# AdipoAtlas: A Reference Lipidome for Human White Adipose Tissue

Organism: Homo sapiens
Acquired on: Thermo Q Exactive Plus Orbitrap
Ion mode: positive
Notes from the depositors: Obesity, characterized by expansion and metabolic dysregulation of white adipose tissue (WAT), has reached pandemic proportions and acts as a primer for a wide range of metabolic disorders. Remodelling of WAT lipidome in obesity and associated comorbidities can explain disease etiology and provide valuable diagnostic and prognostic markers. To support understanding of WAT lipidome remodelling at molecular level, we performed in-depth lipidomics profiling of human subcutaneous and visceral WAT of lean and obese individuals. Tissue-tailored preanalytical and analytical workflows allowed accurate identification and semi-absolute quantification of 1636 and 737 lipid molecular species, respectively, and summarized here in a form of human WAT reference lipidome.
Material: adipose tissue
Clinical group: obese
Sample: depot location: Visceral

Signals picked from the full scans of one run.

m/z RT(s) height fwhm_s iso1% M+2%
223.064 335 6.6e5 4 - -
468.336 337 6.9e5 6 - -
177.055 337 4.5e5 9 - -
175.985 337 2.1e6 9 - -
486.296 338 2.1e6 6 39 -
488.311 338 1.2e6 6 27 -
180.978 338 8.1e5 3 - -
421.340 338 5.0e5 5 - -
244.058 338 4.6e5 8 - -
452.313 338 3.5e6 5 23 -
159.970 338 3.4e6 8 - -
399.358 338 2.4e6 5 27 -
186.995 338 1.7e6 7 - -
158.973 338 1.6e6 9 - -
502.293 338 1.2e6 5 27 -
462.298 338 1.2e6 5 26 -
741.479 338 1.0e6 5 74 -
184.144 338 7.3e5 5 - -
901.604 338 6.6e5 4 53 -
457.271 338 6.1e5 7 - -
476.245 338 6.0e5 7 - -
452.278 338 5.6e5 8 37 -
161.968 338 5.3e5 8 - -
171.149 338 4.8e5 9 - -
176.983 338 4.7e5 9 - -
154.098 339 7.9e5 54 - -
167.093 339 9.0e5 14 - -
175.098 339 6.9e5 4 - -
176.093 339 6.5e5 21 - -
151.098 340 3.1e6 5 - -
153.114 340 2.9e6 10 - -
165.114 340 1.9e6 12 - -
303.105 340 1.6e6 2 12 -
875.588 340 1.0e6 4 44 -
298.150 340 9.6e5 6 - -
476.254 340 7.9e5 4 22 -
504.307 340 7.0e5 3 - -
536.266 340 6.6e5 8 24 -
222.055 340 6.6e5 5 - -
298.347 340 4.9e5 5 - -
482.262 340 4.8e5 5 - -
719.466 340 4.8e5 6 - -
438.282 340 4.5e5 6 - -
216.085 341 2.9e6 11 - -
164.101 341 5.2e5 4 - -
176.023 342 1.2e6 9 - -
177.981 342 8.5e5 9 - -
217.050 342 7.7e5 8 - -
211.012 342 2.2e6 9 5 -
158.154 342 1.1e6 8 13 -
201.072 342 8.9e5 9 - -
170.129 342 5.7e5 9 - -
199.999 343 2.9e6 4 - -
183.062 343 2.0e6 10 - -
487.352 343 1.4e6 4 24 -
222.055 343 1.1e6 4 - -
222.005 343 1.0e6 3 - -
763.994 343 7.0e5 3 - -
203.996 343 5.5e5 10 - -
235.012 343 5.1e5 4 - -
445.288 344 7.4e5 3 50 -
478.293 344 7.0e5 3 37 -
436.282 344 6.6e5 4 24 -
297.991 344 5.2e5 3 - -
393.309 344 1.0e6 2 - -
741.479 344 9.7e5 4 72 -
763.492 344 7.9e5 4 37 -
175.098 345 7.8e5 4 9 -
212.074 345 2.9e6 79 - -
179.093 345 1.1e6 5 - -
161.082 346 1.4e6 5 - -
156.077 346 6.1e5 5 - -
223.064 346 6.3e5 3 - -
165.114 347 1.6e6 2 - -
371.327 348 3.3e6 3 21 -
165.051 348 3.2e6 12 6 15
151.098 348 2.7e6 4 - -
199.999 348 2.2e6 12 8 12
466.329 348 2.2e6 2 32 -
175.985 348 2.1e6 12 - -
183.062 348 2.0e6 11 - -
211.012 348 2.0e6 5 - -
231.116 348 1.9e6 16 - -
158.973 348 1.6e6 11 - -
176.023 348 1.3e6 9 - -
460.280 348 1.0e6 2 - -
202.994 348 1.0e6 8 - -
201.072 348 9.5e5 8 9 -
186.995 348 9.1e5 2 - -
508.340 348 9.0e5 8 - -
217.050 348 8.7e5 8 - -
487.299 348 8.0e5 2 - -
177.981 348 7.9e5 9 - -
222.005 348 6.6e5 2 - -
393.309 348 6.3e5 2 - -
193.986 348 6.3e5 11 - -
196.052 348 5.8e5 2 - -
741.981 348 5.7e5 2 48 -
171.149 348 5.2e5 12 - -
170.129 348 5.2e5 11 - -
526.293 348 5.0e5 2 - -
614.382 348 5.0e5 2 60 -
184.144 348 4.9e5 11 - -
176.983 348 4.9e5 8 - -
194.054 348 4.8e5 2 - -
162.969 348 4.7e5 8 - -
452.313 348 4.7e5 2 - -
202.000 350 4.6e5 12 - -
150.104 351 2.1e6 4 14 87
186.995 351 1.4e6 2 - -
268.998 351 9.9e5 4 - -
741.479 351 8.5e5 7 - -
164.921 351 8.4e5 4 - -
182.032 351 6.2e5 12 - -
222.055 351 5.9e5 3 - -
224.128 352 2.1e6 6 11 -
363.191 352 1.4e6 5 - -
520.271 352 4.7e5 5 22 -
167.093 353 8.9e5 13 - -
504.306 353 2.5e6 6 27 5
211.012 353 1.6e6 7 - -
445.288 353 8.4e5 5 44 -
763.492 353 7.9e5 9 83 -
151.098 354 2.7e6 4 - -
192.124 354 1.2e6 4 11 6
179.129 354 6.0e5 4 - -
206.140 354 5.6e5 4 - -
474.291 354 5.6e5 10 - -
180.124 354 5.4e5 4 - -
165.114 355 1.7e6 7 11 -
167.129 355 1.1e6 4 7 -
194.140 355 6.5e5 4 - -
155.129 355 6.1e5 6 - -
161.082 355 1.1e6 4 - -
240.232 355 7.3e5 6 - -
187.058 356 2.1e6 4 5 -
165.076 357 9.8e5 4 - -
263.044 357 9.0e5 4 9 -
182.102 357 7.9e5 4 - -
468.309 357 6.8e5 5 22 -
478.293 357 2.5e6 3 26 -
215.089 357 5.5e5 45 - -
244.198 358 3.4e6 6 30 -
365.277 358 3.1e6 6 22 -
381.251 358 1.4e6 6 - -
222.055 358 5.4e5 3 - -
165.077 359 1.3e6 13 - -
216.085 360 3.0e6 11 - -
151.098 361 2.0e6 4 - -
161.082 361 1.7e6 6 - -
179.093 361 1.3e6 8 - -
200.093 361 4.5e5 5 - -
487.389 361 2.3e6 4 29 -
153.114 361 1.8e6 4 - -
452.277 361 1.4e6 5 - -
487.299 361 1.0e6 4 49 -
529.400 361 9.6e5 4 32 -
763.492 361 8.2e5 4 - -
719.466 361 5.6e5 4 63 -
785.505 361 5.4e5 5 63 -
151.098 362 2.1e6 3 - -
504.306 363 2.2e6 3 25 -
502.290 363 1.3e6 4 24 -
763.993 363 5.8e5 5 - -
222.055 363 5.5e5 4 - -
184.144 363 5.0e5 5 - -
284.972 363 3.5e6 5 - -
222.005 363 2.5e6 3 - -
164.921 363 1.6e6 2 - -
202.969 363 1.3e6 4 - -
365.277 363 9.2e5 3 - -
246.924 363 6.5e5 3 - -
328.927 363 5.0e5 2 - -
185.959 363 5.0e5 5 - -
280.954 364 1.6e6 3 - -
498.257 364 1.5e6 3 24 -
247.004 364 1.1e6 4 - -
198.989 364 9.0e5 3 - -
526.288 364 6.5e5 3 - -
281.952 364 5.2e5 3 - -
209.040 364 4.6e5 3 - -
426.988 364 2.6e6 7 15 -
244.954 364 1.2e6 4 - -
362.957 364 1.2e6 3 - -
271.973 364 1.1e6 4 - -
329.007 364 9.2e5 3 - -
228.984 364 9.1e5 3 - -
580.260 364 8.8e5 3 - -
282.950 364 7.8e5 3 - -
662.262 364 7.2e5 2 - -
444.960 364 5.9e5 5 - -
435.979 364 5.7e5 3 - -
490.963 364 5.7e5 15 - -
157.084 364 5.2e5 7 - -
318.075 365 2.6e6 4 - -
818.965 365 1.1e6 8 - -
768.958 365 8.8e5 3 - -
400.078 365 6.0e5 3 - -
585.985 365 5.8e5 4 - -
502.981 365 5.5e5 3 - -
